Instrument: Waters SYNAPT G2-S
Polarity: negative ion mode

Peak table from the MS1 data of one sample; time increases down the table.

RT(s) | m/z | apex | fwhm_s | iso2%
83 | 171.028 | 4.9e2 | 6 | -
83 | 187.109 | 4.5e2 | 12 | -
83 | 548.252 | 4.5e2 | 10 | -
83 | 334.049 | 4.3e2 | 17 | -
84 | 288.054 | 1.5e3 | 8 | -
84 | 267.108 | 1.4e3 | 6 | -
84 | 572.214 | 1.1e3 | 12 | -
84 | 546.178 | 8.1e2 | 8 | -
84 | 320.049 | 6.4e2 | 12 | -
84 | 190.043 | 6.4e2 | 14 | -
84 | 795.167 | 4.3e2 | 9 | -
85 | 345.134 | 2.2e3 | 16 | -
85 | 430.223 | 2.2e3 | 17 | -
85 | 103.040 | 1.8e3 | 18 | -
85 | 419.139 | 1.4e3 | 15 | -
85 | 230.012 | 9.6e2 | 18 | -
85 | 418.167 | 8.7e2 | 7 | -
85 | 409.193 | 8.5e2 | 9 | -
85 | 511.116 | 8.3e2 | 5 | -
85 | 514.182 | 8.1e2 | 17 | -
85 | 229.070 | 7.8e2 | 6 | -
85 | 667.258 | 7.2e2 | 9 | -
85 | 394.102 | 7.1e2 | 3 | -
85 | 562.268 | 7.0e2 | 5 | -
85 | 377.167 | 6.4e2 | 11 | -
85 | 477.179 | 6.3e2 | 9 | -
85 | 420.183 | 6.0e2 | 5 | -
85 | 318.086 | 5.4e2 | 8 | -
85 | 403.175 | 5.1e2 | 8 | -
85 | 444.199 | 4.9e2 | 18 | -
85 | 545.167 | 4.8e2 | 8 | -
85 | 145.051 | 4.4e2 | 15 | -
85 | 752.348 | 4.3e2 | 8 | -
85 | 725.290 | 4.2e2 | 10 | -
86 | 436.239 | 3.3e3 | 10 | -
86 | 504.226 | 2.2e3 | 13 | -
86 | 589.315 | 2.0e3 | 11 | -
86 | 315.101 | 1.9e3 | 13 | -
86 | 188.046 | 1.2e3 | 18 | -
86 | 657.302 | 1.1e3 | 9 | -
86 | 498.210 | 9.3e2 | 15 | -
86 | 599.272 | 8.6e2 | 17 | -
86 | 742.393 | 7.5e2 | 5 | -
86 | 879.378 | 7.2e2 | 11 | -
86 | 405.114 | 6.5e2 | 10 | -
86 | 590.318 | 5.1e2 | 15 | -
86 | 532.161 | 5.0e2 | 20 | -
86 | 497.081 | 4.5e2 | 20 | -
86 | 651.287 | 4.4e2 | 14 | -
86 | 699.252 | 4.4e2 | 10 | -
86 | 671.071 | 4.2e2 | 12 | -
87 | 361.106 | 4.3e3 | 17 | -
87 | 260.045 | 2.1e3 | 17 | -
87 | 325.999 | 7.1e2 | 21 | -
87 | 582.169 | 6.7e2 | 19 | -
87 | 387.122 | 6.6e2 | 12 | -
87 | 583.300 | 6.5e2 | 15 | -
87 | 487.125 | 6.4e2 | 14 | -
87 | 186.023 | 6.1e2 | 18 | -
87 | 415.206 | 5.5e2 | 13 | -
87 | 279.994 | 5.3e2 | 15 | -
87 | 413.121 | 5.2e2 | 19 | -
87 | 758.237 | 5.1e2 | 12 | -
87 | 640.203 | 4.6e2 | 12 | -
87 | 566.198 | 4.4e2 | 11 | -
87 | 478.105 | 4.4e2 | 15 | -
88 | 137.036 | 8.3e2 | 12 | -
88 | 436.144 | 6.6e2 | 15 | -
88 | 673.149 | 6.0e2 | 16 | -
88 | 606.165 | 4.9e2 | 14 | -
90 | 476.092 | 4.1e3 | 8 | 12
90 | 445.215 | 4.1e3 | 15 | -
90 | 641.212 | 1.9e3 | 13 | -
90 | 498.074 | 1.6e3 | 8 | -
90 | 556.124 | 1.4e3 | 13 | -
90 | 355.184 | 1.2e3 | 11 | -
90 | 709.200 | 1.1e3 | 8 | -
90 | 794.287 | 8.3e2 | 16 | -
90 | 284.111 | 6.4e2 | 7 | -
90 | 371.149 | 5.8e2 | 13 | -
90 | 530.243 | 5.0e2 | 14 | -
90 | 667.231 | 4.9e2 | 8 | -
91 | 346.056 | 2.9e3 | 8 | -
91 | 726.304 | 1.8e3 | 7 | -
91 | 211.001 | 8.9e2 | 9 | -
91 | 1016.361 | 6.9e2 | 9 | -
91 | 810.133 | 4.2e2 | 8 | -
92 | 573.225 | 4.3e3 | 11 | 6
92 | 452.087 | 4.1e3 | 12 | 11
92 | 726.299 | 1.7e3 | 15 | -
92 | 735.279 | 9.6e2 | 13 | -
92 | 636.117 | 7.1e2 | 8 | -
92 | 598.290 | 6.9e2 | 14 | -
92 | 857.267 | 6.2e2 | 7 | -
92 | 635.196 | 5.7e2 | 8 | -
92 | 520.073 | 5.7e2 | 22 | -
92 | 436.122 | 5.3e2 | 15 | -
92 | 579.114 | 5.3e2 | 7 | -
92 | 405.066 | 5.0e2 | 33 | -
92 | 1153.343 | 4.5e2 | 6 | -
93 | 142.051 | 4.1e3 | 6 | -
93 | 295.127 | 3.0e3 | 5 | -
93 | 488.136 | 2.9e3 | 14 | -
93 | 863.285 | 2.0e3 | 8 | -
93 | 567.207 | 1.3e3 | 12 | -
93 | 605.162 | 1.2e3 | 14 | -
93 | 583.178 | 1.0e3 | 10 | -
93 | 482.119 | 1.0e3 | 18 | -
93 | 931.273 | 7.7e2 | 9 | -
93 | 720.283 | 6.3e2 | 14 | -
93 | 316.106 | 6.1e2 | 18 | -
93 | 457.179 | 5.7e2 | 6 | -
93 | 427.098 | 5.6e2 | 11 | -
93 | 421.096 | 4.7e2 | 10 | -
93 | 493.111 | 4.1e2 | 10 | -
93 | 902.115 | 4.1e2 | 5 | -
94 | 589.072 | 3.8e3 | 6 | 9
94 | 611.054 | 2.8e3 | 7 | -
94 | 1137.257 | 2.8e3 | 4 | -
94 | 379.086 | 2.3e3 | 30 | -
94 | 535.153 | 2.3e3 | 5 | -
94 | 778.198 | 2.1e3 | 7 | -
94 | 387.030 | 1.5e3 | 9 | -
94 | 722.174 | 1.5e3 | 5 | -
94 | 573.110 | 1.4e3 | 6 | -
94 | 704.194 | 1.4e3 | 5 | -
94 | 588.065 | 1.3e3 | 6 | -
94 | 614.139 | 1.2e3 | 9 | -
94 | 1000.270 | 1.2e3 | 7 | -
94 | 356.969 | 9.9e2 | 10 | -
94 | 1162.322 | 8.5e2 | 5 | -
94 | 764.128 | 7.2e2 | 7 | -
94 | 742.148 | 7.1e2 | 5 | -
94 | 923.095 | 6.8e2 | 5 | -
94 | 864.172 | 5.4e2 | 6 | -
94 | 550.108 | 5.2e2 | 17 | -
94 | 879.127 | 5.1e2 | 4 | -
94 | 267.618 | 4.6e2 | 6 | -
94 | 647.030 | 4.5e2 | 6 | -
94 | 917.204 | 4.1e2 | 10 | -
95 | 872.262 | 3.4e3 | 7 | -
95 | 615.093 | 1.9e3 | 6 | -
95 | 325.107 | 1.6e3 | 6 | -
95 | 573.131 | 1.4e3 | 8 | -
95 | 434.129 | 1.3e3 | 6 | -
95 | 915.181 | 1.2e3 | 6 | -
95 | 869.176 | 1.2e3 | 5 | -
95 | 552.192 | 1.1e3 | 8 | -
95 | 492.170 | 9.9e2 | 8 | -
95 | 619.105 | 9.5e2 | 6 | -
95 | 226.108 | 8.5e2 | 15 | -
95 | 92.026 | 7.7e2 | 8 | -
95 | 841.180 | 7.4e2 | 5 | -
95 | 904.195 | 7.0e2 | 7 | -
95 | 905.152 | 6.0e2 | 5 | 60
95 | 1068.258 | 5.5e2 | 6 | -
95 | 613.131 | 5.5e2 | 5 | -
95 | 862.212 | 5.4e2 | 4 | -
95 | 214.109 | 5.3e2 | 8 | -
95 | 149.047 | 5.1e2 | 8 | -
95 | 435.116 | 4.8e2 | 10 | -
95 | 772.181 | 4.8e2 | 6 | -
95 | 697.207 | 4.8e2 | 9 | -
95 | 550.165 | 4.7e2 | 10 | -
95 | 967.152 | 4.5e2 | 9 | -
95 | 832.117 | 4.5e2 | 12 | -
96 | 693.109 | 2.2e3 | 4 | -
96 | 572.147 | 1.8e3 | 5 | -
96 | 719.187 | 1.7e3 | 9 | -
96 | 366.998 | 1.3e3 | 12 | -
96 | 387.024 | 1.3e3 | 6 | -
96 | 397.031 | 1.2e3 | 9 | -
96 | 683.163 | 7.8e2 | 4 | -
96 | 514.152 | 7.1e2 | 5 | -
96 | 804.211 | 6.8e2 | 7 | -
96 | 624.111 | 6.3e2 | 6 | -
96 | 673.177 | 6.2e2 | 4 | -
96 | 846.184 | 5.8e2 | 7 | -
96 | 297.143 | 5.7e2 | 10 | -
96 | 679.039 | 5.3e2 | 5 | -
96 | 323.007 | 5.1e2 | 8 | -
96 | 983.169 | 4.8e2 | 4 | -
97 | 202.109 | 1.6e3 | 19 | -
97 | 607.268 | 1.6e3 | 14 | -
97 | 471.035 | 1.5e3 | 6 | -
97 | 403.047 | 1.4e3 | 9 | -
97 | 350.099 | 7.8e2 | 22 | -
97 | 650.187 | 6.5e2 | 7 | -
97 | 582.137 | 5.3e2 | 5 | -
97 | 224.058 | 4.9e2 | 12 | -
97 | 618.096 | 4.3e2 | 10 | -
97 | 577.256 | 4.0e2 | 8 | -
98 | 103.040 | 2.2e3 | 6 | -
98 | 350.072 | 1.3e3 | 6 | -
98 | 418.169 | 1.2e3 | 6 | -
98 | 270.096 | 1.1e3 | 9 | -
98 | 215.054 | 9.8e2 | 5 | -
98 | 314.122 | 8.8e2 | 9 | -
98 | 539.021 | 8.6e2 | 10 | -
98 | 150.043 | 7.6e2 | 10 | -
